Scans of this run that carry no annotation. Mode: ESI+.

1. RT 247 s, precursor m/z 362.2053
mass/charge;I (%)
116.8632;100
288.2006;100
359.6970;97
182.0782;91
191.1838;86
202.0646;86
337.8638;86
297.2003;83
203.1100;80
237.1357;80
311.9130;80
173.0874;76
178.0826;76
317.1939;76
156.1368;75
263.8714;75
285.1004;75
205.1276;73

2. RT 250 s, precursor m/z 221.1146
mass/charge;I (%)
194.0850;100
110.9791;59
157.0541;55
176.9792;49
171.0223;48
141.9359;45
153.0684;42
172.9120;41
139.0401;40
115.9591;39
185.0444;39
116.9310;38
148.0349;38
152.9203;38
167.0347;37
185.0688;37
194.0205;36
143.0287;34

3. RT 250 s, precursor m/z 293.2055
mass/charge;I (%)
248.1178;100
239.1064;80
193.1205;65
212.0982;54
230.1010;54
194.0831;52
241.0997;42
202.1579;41
213.1041;39
202.1271;38
234.1261;37
211.1255;34
262.0928;34
114.0900;33
143.1264;33
210.9131;33
212.1318;32
252.1105;32

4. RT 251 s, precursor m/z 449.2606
mass/charge;I (%)
240.0872;100
138.1253;69
267.1199;62
258.1050;51
270.1616;50
246.9295;49
447.2400;49
333.8335;46
195.0590;45
436.8259;44
329.8922;42
378.1942;42
201.1181;41
328.1700;41
340.8706;41
393.6893;41
149.0757;39
269.0994;39

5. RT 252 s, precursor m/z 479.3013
mass/charge;I (%)
380.8347;100
360.8367;93
422.6534;93
441.1588;88
234.9280;86
205.1291;84
318.8517;84
422.4774;84
259.0281;82
304.0368;82
222.8688;80
185.0907;79
136.1139;77
374.9074;75
178.1172;73
207.9179;73
133.1073;71
170.0607;70

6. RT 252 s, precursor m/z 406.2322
mass/charge;I (%)
403.6990;100
244.8976;42
284.1838;42
404.2306;42
221.1133;38
306.9660;38
252.7242;37
404.2008;36
285.1443;35
403.2080;35
175.0939;34
326.6610;34
369.3746;31
384.1942;31
144.0740;31
146.0944;31
227.2072;31
237.0040;31

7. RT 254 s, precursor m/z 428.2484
mass/charge;I (%)
144.0771;100
177.1108;99
334.1604;78
116.0705;75
375.1806;75
166.0856;73
330.6984;73
377.0798;71
292.0041;68
419.4835;68
425.2191;68
155.1013;66
334.9067;66
320.7698;64
256.3057;61
389.8517;61
290.1059;59
328.1011;59

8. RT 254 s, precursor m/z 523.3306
mass/charge;I (%)
521.2812;100
170.0294;98
154.9972;96
282.0134;96
360.8513;80
341.2966;79
436.9085;79
164.0513;75
378.3369;75
442.4760;75
325.2340;73
232.9976;71
360.2958;71
201.1263;70
400.3355;68
501.2744;68
205.1288;66
346.4120;66

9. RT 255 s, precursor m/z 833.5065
mass/charge;I (%)
657.7219;100
203.1042;93
571.3072;84
300.0653;80
714.9207;78
241.1058;76
337.2383;76
520.2471;75
684.6997;73
245.0749;71
590.0212;69
672.6702;69
485.8910;67
753.7131;67
580.8423;65
376.2145;56
717.9041;56
650.3716;55

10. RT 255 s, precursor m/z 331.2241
mass/charge;I (%)
218.1897;100
296.8914;98
271.9504;93
190.0810;91
174.0497;84
242.9203;84
262.9086;81
242.9699;79
230.9120;76
137.0931;72
218.9489;72
93.0600;71
203.1099;69
121.0965;67
191.0626;67
251.0749;67
160.0255;66
314.8760;64

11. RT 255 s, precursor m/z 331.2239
mass/charge;I (%)
297.2486;100
329.1943;100
196.9539;92
214.1167;92
177.0722;90
277.9441;85
159.0829;84
222.1089;82
255.9333;80
159.1030;79
219.9399;79
224.9268;79
294.0965;79
135.0132;77
294.9060;77
254.9472;75
255.1602;75
190.1533;74

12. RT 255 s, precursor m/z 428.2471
mass/charge;I (%)
177.1111;100
390.0370;64
133.0807;62
339.1164;62
224.0650;60
426.2168;60
321.3943;55
356.3666;55
408.8474;54
337.1766;51
390.8905;51
175.1124;50
250.9019;50
268.9460;49
399.6633;49
221.1399;48
328.8952;47
423.8860;47

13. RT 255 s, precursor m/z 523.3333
mass/charge;I (%)
252.0034;100
409.7575;100
226.1194;94
300.9386;94
442.7572;92
386.8321;88
356.8289;84
358.2327;84
289.0800;82
434.4829;82
297.1182;80
322.1870;80
171.0954;78
351.2339;78
267.9123;75
508.3497;75
520.2887;75
385.1428;73

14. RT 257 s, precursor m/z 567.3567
mass/charge;I (%)
402.6891;100
240.1367;96
470.8127;94
248.1915;87
416.8994;76
430.3935;75
241.0660;72
353.9172;64
454.2178;64
481.2259;64
204.8954;61
285.1443;61
346.1828;60
452.8063;60
340.1581;58
405.1212;57
534.7569;57
565.6275;57

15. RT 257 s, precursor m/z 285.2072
mass/charge;I (%)
185.1171;100
222.0732;80
106.0757;72
147.8946;72
258.1543;69
190.0929;68
198.1008;68
211.9350;65
240.1786;65
110.1003;63
172.9383;63
183.1009;62
212.8487;62
225.1537;62
111.9711;61
138.1253;61
241.1803;61
244.9393;58

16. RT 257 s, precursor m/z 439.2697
mass/charge;I (%)
144.0758;100
177.1162;52
133.0826;45
350.8684;36
221.1340;35
300.9006;35
188.1004;33
239.0892;33
124.0827;33
166.0845;33
381.9620;33
219.0758;32
371.7386;32
392.8762;32
437.1837;32
396.3477;30
413.3430;30
155.0965;30

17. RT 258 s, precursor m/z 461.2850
mass/charge;I (%)
166.0882;100
402.7924;96
133.0811;90
404.8643;87
335.2237;82
287.1337;76
358.1116;76
177.1086;75
189.1307;75
49.9601;73
144.0694;72
313.9408;72
331.9918;72
348.9431;72
352.8691;72
366.9605;70
459.2295;70
167.1170;69

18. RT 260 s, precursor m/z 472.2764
mass/charge;I (%)
133.0859;100
455.2995;74
310.8766;61
440.1763;59
380.1858;57
395.1553;57
415.0558;57
405.0124;56
232.1234;55
379.6931;54
393.3453;53
197.0709;52
131.0774;51
107.9699;50
260.1308;50
339.3139;50
374.9207;50
376.8286;50

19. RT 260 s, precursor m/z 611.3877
mass/charge;I (%)
470.8681;100
609.3578;95
344.7913;72
166.0919;71
255.1439;71
120.0889;69
154.0446;68
399.9373;65
585.1242;62
235.1077;60
446.6684;60
326.1967;57
448.9935;57
496.7792;57
383.8933;55
292.0755;54
435.1878;54
604.6339;54

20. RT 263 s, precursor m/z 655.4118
mass/charge;I (%)
339.9891;100
332.3222;91
472.9700;91
598.7513;91
244.0883;86
616.7538;82
653.3663;82
136.0721;71
544.7679;70
632.1722;70
412.1620;66
504.7165;66
566.7592;66
197.1186;64
232.1054;62
295.1042;62
471.8798;62
250.1488;61

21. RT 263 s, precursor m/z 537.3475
mass/charge;I (%)
535.3058;100
356.6558;83
446.8329;75
455.2660;75
354.1043;72
236.1315;71
419.4186;69
437.8746;69
481.2869;69
498.9736;69
93.0409;68
144.0757;68
327.1863;68
349.2007;68
135.0686;66
392.8539;66
377.1265;65
352.0884;63

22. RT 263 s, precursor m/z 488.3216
mass/charge;I (%)
470.2868;100
122.0623;50
272.0655;45
247.1953;44
416.1884;44
374.3640;42
428.8271;41
281.1252;40
329.2416;40
161.1177;38
238.0438;38
374.8417;38
381.2814;37
222.0939;37
367.8535;37
397.6999;37
398.8677;37
418.3147;36

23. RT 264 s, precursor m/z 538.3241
mass/charge;I (%)
498.4873;100
536.3117;62
210.1133;57
493.1174;49
374.4178;48
404.1959;48
132.0735;47
480.4861;46
229.1612;45
232.1326;45
535.2167;45
422.9436;44
437.8328;43
468.7932;43
492.7728;43
515.2791;43
120.0868;42
439.1039;41

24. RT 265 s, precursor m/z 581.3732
mass/charge;I (%)
208.1677;100
551.3521;90
365.7761;87
450.9912;82
250.0860;75
186.9937;69
454.8586;69
320.8272;67
547.2144;64
457.7667;62
438.9000;61
468.0915;61
579.3263;61
390.8275;59
520.2932;57
188.1031;56
453.3062;56
457.2388;56

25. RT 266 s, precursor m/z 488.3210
mass/charge;I (%)
368.8736;100
391.3510;78
389.8601;75
222.9788;72
357.8071;67
452.2744;65
143.1146;64
270.8556;64
332.1700;64
348.1855;64
352.8733;63
186.9720;61
284.2107;61
392.8330;61
413.2458;61
222.1444;60
370.1247;60
446.8626;60

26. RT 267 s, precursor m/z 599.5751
mass/charge;I (%)
426.8126;100
488.4395;98
460.4074;96
272.1936;93
464.4167;91
247.0733;89
346.1753;89
440.3898;86
289.1747;84
433.8316;84
490.8133;82
596.3236;80
488.2855;79
461.4319;77
474.4949;73
579.9606;73
482.9214;71
243.1440;66

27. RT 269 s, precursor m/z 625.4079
mass/charge;I (%)
417.3054;100
326.2506;98
359.7632;94
302.1530;92
429.2210;89
324.9146;87
264.1493;85
347.1830;81
534.0568;81
543.7737;81
532.0578;77
404.7081;75
412.1495;75
472.8483;75
267.1338;74
250.0573;72
310.2418;70
423.2218;70

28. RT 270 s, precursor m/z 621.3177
mass/charge;I (%)
301.1523;100
246.1292;81
304.1417;72
544.9719;60
304.1787;52
144.0828;51
398.9509;47
289.1338;45
457.7279;41
507.0664;41
556.7720;41
440.1597;40
464.8840;40
332.1841;39
362.1911;39
453.8992;39
604.2670;39
255.1486;38

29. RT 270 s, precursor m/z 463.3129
mass/charge;I (%)
412.2829;100
337.2496;47
215.1837;38
345.1389;29
201.1376;29
227.1419;27
319.2401;25
320.2425;25
333.8840;24
310.0981;23
438.2617;23
209.1289;23
283.0204;23
279.1230;22
302.1652;22
143.0240;22
211.1466;21
241.2048;21

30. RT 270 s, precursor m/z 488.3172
mass/charge;I (%)
446.8999;100
332.8743;98
325.6577;94
396.3750;94
161.0696;92
182.0728;90
199.0036;87
435.2585;85
127.0802;83
194.0787;83
261.1109;83
394.8666;83
427.2112;83
170.0398;81
319.8650;81
222.0759;79
377.8803;79
404.1438;79

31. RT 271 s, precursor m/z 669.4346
mass/charge;I (%)
497.9334;100
447.8640;98
667.3718;90
460.2138;73
410.0511;71
555.9598;71
667.3328;71
330.1666;68
618.6183;68
509.0269;66
396.8229;64
267.0916;63
628.7734;63
134.0780;59
287.0966;59
354.2352;56
600.5591;56
478.1303;54

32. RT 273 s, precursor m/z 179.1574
mass/charge;I (%)
106.0624;100
135.9745;54
87.9369;51
134.9459;49
122.0600;47
109.0501;45
108.0465;44
120.0780;44
117.0547;44
93.0552;41
97.9752;38
118.9618;37
92.0490;34
116.0598;33
134.0918;32
162.1221;26
94.0592;19
57.9837;17

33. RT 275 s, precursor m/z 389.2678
mass/charge;I (%)
387.2339;100
252.0066;75
315.1415;63
370.2030;63
140.0619;58
206.1253;56
304.1480;53
330.8908;53
272.1072;52
261.1467;51
336.2053;51
230.1811;50
120.0826;49
326.2835;48
298.1107;47
343.3004;47
153.0141;46
126.0817;45

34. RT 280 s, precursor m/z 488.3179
mass/charge;I (%)
305.1661;100
470.2867;95
261.0343;87
429.1768;84
191.0933;83
310.2320;83
259.2398;79
422.6784;78
430.8236;76
270.8723;73
331.2242;71
139.0369;70
153.0191;70
284.1439;68
368.8817;68
133.0592;67
314.8733;67
189.1065;64

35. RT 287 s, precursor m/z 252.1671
mass/charge;I (%)
234.9471;100
198.9317;74
232.1967;52
231.1424;49
123.0849;46
216.9311;46
150.0129;44
91.9900;43
250.2026;42
196.0974;41
134.0921;40
167.9140;40
213.9247;40
230.9337;40
129.9959;39
223.9966;39
242.1211;39
117.0528;37

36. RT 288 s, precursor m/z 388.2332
mass/charge;I (%)
177.0859;100
205.1315;80
235.0841;62
149.0193;52
274.8438;50
236.0977;48
352.1935;46
134.9392;45
139.0885;42
282.0073;42
302.1589;40
173.0536;39
191.1373;38
208.8691;38
207.0265;37
300.1521;37
374.2182;37
112.1187;36

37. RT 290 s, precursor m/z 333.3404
mass/charge;I (%)
316.2982;100
317.3002;99
162.1245;53
260.2302;50
275.1136;48
271.0450;37
218.1896;35
302.2965;34
254.1338;34
245.8668;33
319.8826;33
207.7740;29
288.2712;29
116.9427;28
272.0914;28
286.2137;28
146.1037;28
176.1381;28

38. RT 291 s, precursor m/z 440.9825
mass/charge;I (%)
438.9647;100
422.9492;60
353.9157;48
351.9209;31
352.9230;24
423.9547;22
355.9139;21
424.9518;18
366.9320;18
364.9221;14
368.9333;13
162.9925;12
426.3477;12
358.0665;11
276.8961;11
209.9171;11
395.9500;10
342.3860;10

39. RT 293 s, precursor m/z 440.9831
mass/charge;I (%)
438.9683;100
353.9131;43
424.9447;24
422.9468;23
351.9328;22
423.9538;22
366.9254;21
352.9420;18
355.9180;17
364.9279;17
145.1026;16
113.0564;15
222.1564;15
353.9586;15
351.8647;14
321.8907;14
111.0422;13
305.3780;13

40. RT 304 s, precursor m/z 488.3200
mass/charge;I (%)
413.2620;100
470.2815;73
472.2724;49
446.8237;46
164.9276;46
412.8485;43
333.0949;42
459.8846;39
140.1369;39
252.1987;38
362.9259;37
383.7565;37
486.3615;37
220.8169;36
357.7837;36
157.9673;35
413.3606;35
423.9505;35

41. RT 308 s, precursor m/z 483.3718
mass/charge;I (%)
337.2528;100
412.2884;70
319.2379;46
209.1219;44
227.1483;44
355.2585;41
158.0851;37
413.2841;37
121.1118;37
250.1777;36
153.1566;35
117.0935;34
290.0618;34
365.2733;32
389.2231;32
264.1978;31
145.1015;31
300.9002;31

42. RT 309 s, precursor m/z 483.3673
mass/charge;I (%)
337.2460;100
412.2831;94
319.2411;64
338.2602;42
413.2961;35
259.0660;34
412.1210;33
451.0875;32
295.1926;31
430.3184;29
213.1603;28
252.1482;28
255.1743;28
430.2871;28
237.1660;27
242.0492;27
469.2281;27
233.0916;26

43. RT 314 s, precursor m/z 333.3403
mass/charge;I (%)
316.2968;100
317.3025;50
288.2657;17
246.2193;10
204.1739;10
260.2302;10
318.3068;9
174.1257;8
106.0638;8
210.9072;7
232.2055;7
289.2689;7
274.2541;7
191.9476;6
176.1417;6
242.9728;6
203.1522;6
316.2299;6

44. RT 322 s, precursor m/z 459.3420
mass/charge;I (%)
341.2939;100
324.2673;64
423.3004;48
342.2945;37
245.2157;31
344.1199;30
285.1547;29
163.1022;29
269.1552;27
338.1865;27
367.8885;27
435.2679;27
133.0983;26
256.8898;26
172.1071;26
457.4081;26
134.0921;25
225.1659;25

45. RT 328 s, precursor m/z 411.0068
mass/charge;I (%)
408.9911;100
353.9160;51
355.9153;31
354.9233;23
351.9183;21
306.8289;20
408.2483;19
119.0918;18
124.1244;18
286.8397;18
304.6850;17
408.3832;17
196.1216;17
123.1152;16
225.1396;16
388.3118;16
153.0602;15
360.4385;15

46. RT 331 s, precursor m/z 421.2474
mass/charge;I (%)
389.1973;100
390.2122;67
419.2079;59
391.2017;56
308.1245;47
334.1378;46
323.2459;39
236.0412;37
361.1786;34
333.1360;33
293.1180;30
320.1256;30
263.1572;30
387.3692;29
146.0870;28
242.0525;28
372.8980;28
216.0868;27

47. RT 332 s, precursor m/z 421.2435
mass/charge;I (%)
389.1965;100
306.1255;72
391.2082;58
387.1891;55
390.2016;47
277.0914;45
307.1293;44
296.1411;40
332.1479;39
308.1232;38
360.1725;37
323.2444;35
294.1208;34
252.9200;33
188.0662;32
214.0056;31
325.2604;30
238.0711;29

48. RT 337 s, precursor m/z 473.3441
mass/charge;I (%)
471.3034;100
178.1169;33
356.8583;31
142.0496;26
252.1230;26
316.2831;26
368.8959;26
257.9908;25
429.3405;25
341.1604;24
346.2859;24
158.1075;24
219.1049;24
385.9667;24
469.6810;24
228.0356;23
120.0758;23
303.9321;23

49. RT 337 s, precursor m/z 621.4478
mass/charge;I (%)
373.3217;100
374.3216;40
339.2915;36
341.2962;27
342.3094;18
312.2649;16
371.3041;16
397.9705;15
509.3514;14
207.1898;13
164.1052;12
296.8613;12
373.2410;12
351.1410;12
431.7701;12
119.0597;11
159.0605;11
164.9196;11

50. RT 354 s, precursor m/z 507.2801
mass/charge;I (%)
505.3297;100
291.1584;84
345.2008;75
485.2386;73
253.0948;68
131.0898;64
323.0954;63
360.1342;63
305.1313;62
147.0246;60
233.0893;60
397.2401;60
442.0125;60
467.1881;60
276.0892;59
291.1924;59
469.2122;58
377.2091;56

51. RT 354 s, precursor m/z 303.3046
mass/charge;I (%)
106.0637;100
260.2379;75
106.0786;66
218.1898;63
120.0800;54
232.2041;53
157.0736;46
139.1049;38
92.0490;36
288.2585;36
128.9835;34
136.9210;34
107.0786;34
219.1954;34
248.2326;31
121.0705;30
301.7993;30
247.0705;29

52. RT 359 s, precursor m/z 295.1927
mass/charge;I (%)
199.1231;100
127.9662;68
293.1762;64
203.1275;63
133.1000;61
141.0726;61
181.0872;59
221.1364;55
199.0295;54
211.1596;54
182.0814;53
45.9827;52
124.0009;52
175.1127;52
220.1355;52
251.1750;52
260.2377;52
262.2419;52

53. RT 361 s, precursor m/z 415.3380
mass/charge;I (%)
119.0828;100
116.0710;57
399.1829;57
145.0990;54
253.1675;48
228.0799;48
251.1748;47
115.0840;43
133.0651;43
211.1448;42
269.1898;42
185.1331;41
133.0994;39
187.1107;39
195.1134;39
224.1485;39
367.3463;35
111.1211;34

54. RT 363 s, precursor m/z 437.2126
mass/charge;I (%)
303.1164;100
407.1820;77
407.9495;63
309.9611;60
162.1270;58
289.9158;57
408.2270;57
216.1481;54
367.1737;54
119.0876;52
211.1119;51
315.8584;49
247.0697;47
211.1414;44
323.3055;44
293.8774;43
395.2975;43
147.1146;42

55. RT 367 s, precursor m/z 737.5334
mass/charge;I (%)
518.1210;100
365.1347;98
437.1855;93
616.3640;93
284.2947;89
402.3372;84
150.1007;80
353.1839;80
439.2135;80
601.4336;79
595.7070;77
283.1113;75
371.7541;75
438.2061;71
671.4072;71
500.7496;70
592.9655;70
457.3284;66

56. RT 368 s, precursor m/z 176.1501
mass/charge;I (%)
106.0647;100
122.0941;46
138.9479;41
93.0605;36
120.0789;30
96.0821;29
122.9063;28
128.0563;28
127.0537;27
118.0647;26
84.9248;25
115.0568;25
139.0112;25
144.0952;25
94.0678;25
107.0766;25
109.0630;24
158.9753;24

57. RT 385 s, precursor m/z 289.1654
mass/charge;I (%)
249.1852;100
162.9010;82
135.1101;77
135.9675;74
240.1024;74
146.0944;71
143.0882;68
193.0513;67
273.2648;67
196.0496;66
49.9306;64
98.9924;63
177.8036;63
134.0918;60
121.0658;59
171.0925;59
218.0927;59
233.1542;59

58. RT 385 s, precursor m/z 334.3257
mass/charge;I (%)
316.3008;100
332.2895;67
317.2997;51
106.0632;41
274.2578;34
288.2683;27
207.0976;26
301.2732;25
307.1922;25
125.0466;24
121.0790;24
149.1339;24
92.0528;23
123.0382;23
310.9152;22
189.1087;22
246.2298;22
174.1337;21

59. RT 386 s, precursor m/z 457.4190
mass/charge;I (%)
116.0708;100
398.3239;92
158.0845;70
380.3113;69
117.0773;58
129.1034;57
236.1381;40
155.0787;37
157.1078;32
355.1340;32
399.3218;32
273.1722;31
255.2165;31
381.3241;30
338.2178;28
236.1613;28
285.2240;28
267.1318;27

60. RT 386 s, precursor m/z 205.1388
mass/charge;I (%)
106.0623;100
92.0495;49
137.9751;43
110.9705;41
156.9672;41
161.9824;41
98.9705;36
162.1293;36
45.9176;35
118.0737;35
134.0962;35
122.9762;33
95.0674;32
152.0376;32
138.9729;31
139.0081;31
104.0536;30
176.1458;29

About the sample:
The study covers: Acropora, Porites
MS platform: maXis
Preparation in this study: Tissue discs extracted in 70% methanol/30% water; Bruker maXis qTOF, water-acetonitrile gradient with 0.1% formic acid, 0.5 ml/min, positive mode data-dependent MS/MS.
Extract: 70% methanol
Material: coral or algae tissue disc
Transect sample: D
Setting: Starbuck island
Method: maXis qTOF positive mode
Study: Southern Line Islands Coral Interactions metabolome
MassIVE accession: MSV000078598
